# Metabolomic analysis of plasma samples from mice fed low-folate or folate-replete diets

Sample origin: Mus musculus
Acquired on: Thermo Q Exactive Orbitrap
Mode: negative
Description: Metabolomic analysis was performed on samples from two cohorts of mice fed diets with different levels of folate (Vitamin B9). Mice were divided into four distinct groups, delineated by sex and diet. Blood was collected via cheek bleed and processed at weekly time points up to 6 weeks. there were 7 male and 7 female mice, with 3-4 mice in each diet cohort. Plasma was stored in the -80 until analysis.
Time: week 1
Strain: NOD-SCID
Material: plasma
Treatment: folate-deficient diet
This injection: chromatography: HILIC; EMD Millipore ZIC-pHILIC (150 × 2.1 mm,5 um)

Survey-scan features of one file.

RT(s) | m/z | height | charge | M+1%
552 | 99.009 | 1.7e5 | - | -
552 | 269.088 | 1.2e5 | - | -
552 | 867.564 | 8.1e4 | - | -
552 | 462.097 | 6.3e4 | - | -
552 | 861.554 | 5.8e4 | - | -
552 | 127.040 | 5.5e4 | - | -
552 | 221.806 | 5.2e4 | - | -
552 | 393.102 | 5.0e4 | - | -
552 | 135.045 | 4.2e4 | - | -
553 | 227.104 | 1.2e5 | - | -
553 | 307.085 | 8.9e4 | - | -
553 | 221.013 | 8.3e4 | - | -
553 | 247.130 | 7.7e4 | - | -
553 | 215.812 | 7.0e4 | - | -
553 | 218.807 | 6.7e4 | - | -
553 | 807.473 | 6.2e4 | - | -
553 | 169.087 | 5.8e4 | - | -
553 | 334.106 | 5.4e4 | - | -
553 | 221.155 | 4.0e4 | - | -
554 | 444.087 | 3.0e5 | - | -
554 | 73.030 | 1.9e5 | - | -
554 | 322.114 | 1.4e5 | - | -
554 | 261.055 | 1.2e5 | - | -
554 | 278.982 | 7.9e4 | - | -
554 | 534.160 | 6.2e4 | - | -
554 | 324.119 | 5.0e4 | - | -
554 | 120.997 | 4.0e4 | - | -
555 | 367.082 | 2.6e5 | - | -
555 | 535.157 | 2.4e5 | - | -
555 | 239.065 | 2.4e5 | - | -
555 | 187.109 | 1.8e5 | - | -
555 | 385.117 | 1.6e5 | - | -
555 | 278.929 | 1.3e5 | - | -
555 | 227.065 | 1.2e5 | - | -
555 | 280.926 | 9.9e4 | - | -
555 | 807.018 | 9.4e4 | - | -
555 | 457.168 | 8.0e4 | - | -
555 | 189.077 | 6.7e4 | - | -
555 | 259.094 | 6.6e4 | - | -
555 | 402.166 | 5.9e4 | - | -
555 | 122.025 | 5.4e4 | - | -
555 | 213.050 | 5.1e4 | - | -
557 | 145.056 | 3.7e5 | - | -
557 | 203.021 | 3.2e5 | - | -
557 | 360.012 | 2.7e5 | - | -
557 | 108.013 | 2.4e5 | - | -
557 | 333.112 | 2.1e5 | - | -
557 | 329.088 | 1.9e5 | - | -
557 | 288.076 | 1.9e5 | - | -
557 | 187.073 | 1.8e5 | - | -
557 | 385.093 | 1.6e5 | - | -
557 | 403.103 | 1.3e5 | - | -
557 | 205.018 | 1.1e5 | - | -
557 | 549.057 | 1.0e5 | - | -
557 | 438.985 | 9.7e4 | - | -
557 | 548.061 | 6.0e4 | - | -
557 | 242.052 | 5.1e4 | - | -
557 | 229.072 | 4.9e4 | - | -
557 | 329.079 | 4.8e4 | - | -
557 | 192.024 | 4.3e4 | - | -
557 | 930.658 | 4.2e4 | - | -
557 | 98.398 | 3.5e4 | - | -
558 | 481.165 | 2.9e5 | - | -
558 | 356.150 | 2.9e5 | - | -
558 | 495.165 | 2.4e5 | - | -
558 | 125.036 | 2.3e5 | - | -
558 | 300.121 | 1.9e5 | - | -
558 | 276.064 | 1.1e5 | - | -
558 | 281.028 | 1.0e5 | - | -
558 | 84.046 | 5.9e4 | - | -
558 | 100.041 | 5.7e4 | - | -
558 | 315.101 | 5.6e4 | - | -
558 | 282.924 | 5.2e4 | - | -
558 | 397.005 | 4.4e4 | - | -
558 | 86.025 | 3.6e4 | - | -
559 | 181.029 | 4.3e5 | - | -
559 | 109.041 | 4.1e5 | - | -
559 | 319.028 | 3.4e5 | - | -
559 | 79.957 | 2.1e5 | - | -
559 | 252.055 | 1.7e5 | - | -
559 | 459.170 | 1.4e5 | - | -
559 | 231.099 | 1.0e5 | - | -
559 | 238.987 | 9.2e4 | - | -
559 | 250.039 | 9.0e4 | - | -
559 | 475.147 | 9.0e4 | - | -
559 | 265.148 | 8.2e4 | - | -
559 | 986.911 | 8.2e4 | - | -
559 | 902.628 | 7.4e4 | - | -
559 | 203.057 | 7.1e4 | - | -
559 | 364.038 | 6.5e4 | - | -
559 | 158.127 | 6.3e4 | - | -
559 | 365.136 | 6.2e4 | - | -
559 | 201.020 | 5.3e4 | - | -
559 | 205.072 | 4.4e4 | - | -
559 | 159.078 | 4.2e4 | - | -
559 | 363.075 | 3.9e4 | - | -
559 | 223.134 | 3.5e4 | - | -
560 | 382.049 | 3.3e5 | - | -
560 | 142.999 | 2.8e5 | - | -
560 | 458.127 | 2.7e5 | - | -
560 | 460.110 | 2.3e5 | - | -
560 | 492.121 | 1.8e5 | - | -
560 | 188.104 | 1.4e5 | - | -
560 | 514.102 | 9.9e4 | - | -
560 | 888.570 | 8.8e4 | - | -
560 | 183.018 | 8.6e4 | - | -
560 | 438.116 | 8.3e4 | - | -
560 | 101.072 | 7.1e4 | - | -
560 | 337.090 | 5.4e4 | - | -
560 | 606.168 | 5.2e4 | - | -
560 | 95.976 | 5.2e4 | - | -
560 | 168.016 | 5.2e4 | - | -
560 | 185.042 | 3.8e4 | - | -
561 | 309.110 | 3.6e5 | - | -
561 | 432.131 | 2.9e5 | - | -
561 | 123.971 | 2.3e5 | - | -
561 | 145.017 | 1.8e5 | - | -
561 | 202.073 | 1.7e5 | - | -
561 | 319.079 | 9.6e4 | - | -
561 | 436.114 | 9.3e4 | - | -
561 | 291.131 | 9.2e4 | - | -
561 | 181.966 | 8.6e4 | - | -
561 | 187.062 | 8.4e4 | - | -
561 | 166.018 | 8.2e4 | - | -
561 | 909.605 | 5.4e4 | - | -
561 | 381.111 | 5.0e4 | - | -
561 | 97.041 | 4.7e4 | - | -
561 | 167.108 | 4.7e4 | - | -
561 | 377.003 | 4.7e4 | - | -
561 | 310.130 | 4.6e4 | - | -
561 | 259.013 | 4.4e4 | - | -
562 | 286.061 | 3.7e5 | - | -
562 | 487.179 | 3.1e5 | 1 | 17
562 | 173.010 | 2.0e5 | - | -
562 | 439.056 | 2.0e5 | - | -
562 | 145.109 | 1.4e5 | - | -
562 | 308.033 | 9.5e4 | - | -
562 | 123.969 | 9.1e4 | - | -
562 | 887.920 | 7.4e4 | - | -
562 | 417.061 | 6.5e4 | - | -
562 | 82.030 | 5.9e4 | - | -
562 | 231.088 | 5.9e4 | - | -
562 | 146.025 | 5.8e4 | - | -
562 | 155.108 | 5.7e4 | - | -
562 | 176.029 | 5.2e4 | - | -
562 | 141.092 | 4.9e4 | - | -
562 | 292.036 | 4.3e4 | - | -
564 | 124.011 | 4.6e5 | - | -
564 | 304.071 | 4.5e5 | 1 | 8
564 | 335.096 | 3.8e5 | 1 | 18
564 | 174.017 | 2.5e5 | - | -
564 | 273.000 | 2.2e5 | - | -
564 | 124.001 | 2.2e5 | - | -
564 | 286.978 | 2.0e5 | - | -
564 | 434.125 | 1.1e5 | - | -
564 | 888.022 | 1.1e5 | - | -
564 | 564.999 | 1.0e5 | - | -
564 | 233.155 | 9.5e4 | - | -
564 | 244.083 | 8.9e4 | - | -
564 | 411.984 | 8.3e4 | - | -
564 | 607.108 | 6.8e4 | - | -
564 | 485.026 | 5.8e4 | - | -
564 | 307.068 | 5.5e4 | - | -
564 | 184.062 | 5.1e4 | - | -
565 | 127.898 | 3.0e5 | - | -
565 | 894.593 | 1.0e5 | - | -
565 | 270.077 | 8.3e4 | - | -
565 | 92.022 | 7.5e4 | - | -
565 | 316.035 | 6.9e4 | - | -
565 | 111.045 | 4.5e4 | - | -
565 | 144.067 | 4.0e4 | - | -
565 | 117.056 | 3.7e4 | - | -
566 | 87.045 | 2.5e5 | - | -
566 | 486.022 | 2.1e5 | 1 | 23
566 | 999.115 | 4.3e4 | - | -
567 | 543.017 | 1.5e5 | - | -
567 | 843.565 | 1.3e5 | - | -
567 | 396.007 | 1.2e5 | - | -
567 | 408.045 | 7.8e4 | - | -
567 | 888.121 | 7.8e4 | - | -
567 | 591.140 | 4.9e4 | - | -
567 | 199.098 | 3.7e4 | - | -
567 | 106.981 | 3.5e4 | - | -
567 | 110.025 | 3.5e4 | - | -
568 | 521.034 | 3.8e5 | 1 | 13
568 | 624.069 | 2.7e5 | 1 | 21
568 | 749.087 | 2.6e5 | 1 | 21
568 | 125.005 | 2.3e5 | - | -
568 | 874.102 | 1.6e5 | - | -
568 | 140.072 | 1.0e5 | - | -
568 | 123.992 | 9.7e4 | - | -
568 | 259.058 | 8.0e4 | - | -
568 | 396.020 | 6.9e4 | - | -
568 | 895.595 | 6.3e4 | - | -
568 | 668.032 | 6.1e4 | - | -
568 | 336.142 | 4.5e4 | - | -
568 | 558.990 | 3.9e4 | - | -
568 | 537.007 | 3.7e4 | - | -
569 | 124.014 | 2.1e5 | - | -
569 | 771.068 | 1.9e5 | 1 | 14
